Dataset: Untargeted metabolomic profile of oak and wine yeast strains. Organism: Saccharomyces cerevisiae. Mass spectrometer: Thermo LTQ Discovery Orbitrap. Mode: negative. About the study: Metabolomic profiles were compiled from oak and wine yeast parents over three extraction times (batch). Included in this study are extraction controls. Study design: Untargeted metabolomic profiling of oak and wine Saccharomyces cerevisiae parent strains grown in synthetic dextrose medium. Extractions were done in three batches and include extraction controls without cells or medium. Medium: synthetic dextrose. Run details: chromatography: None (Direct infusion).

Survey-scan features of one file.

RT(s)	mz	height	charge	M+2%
2	656.414	3.5e5	-	-
2	656.454	3.0e5	-	-
2	72.934	6.4e4	-	-
3	72.937	5.7e4	-	-
3	164.152	3.4e4	-	-
3	164.125	4.2e4	-	-
4	656.052	4.1e5	-	-
4	655.728	2.4e5	-	-
4	163.956	1.1e5	-	-
4	485.882	3.8e4	-	-
5	326.579	2.1e5	-	-
5	338.989	1.7e5	-	-
5	163.942	1.0e5	-	-
5	72.861	5.9e4	-	-
5	87.009	4.0e4	-	-
6	96.960	7.9e6	-	-
6	656.366	2.2e5	-	-
6	326.589	2.0e5	-	-
6	314.864	6.9e4	-	-
6	184.002	3.5e4	-	-
6	655.884	3.5e5	-	-
6	164.018	9.6e4	-	-
6	356.989	3.3e4	-	-
7	656.203	3.9e5	-	-
7	656.325	2.4e5	-	-
7	199.170	1.0e5	-	-
7	297.153	6.4e4	-	-
7	299.259	6.0e4	-	-
7	312.172	4.2e4	-	-
7	196.298	2.5e4	-	-
7	421.226	1.8e5	-	-
7	656.596	1.6e5	-	-
7	656.688	1.1e5	-	-
7	164.104	7.2e4	-	-
7	339.200	5.5e4	-	-
7	265.148	4.5e4	-	-
7	72.939	3.9e4	-	-
7	164.081	3.8e4	-	-
7	72.925	3.6e4	-	-
7	72.935	3.0e4	-	-
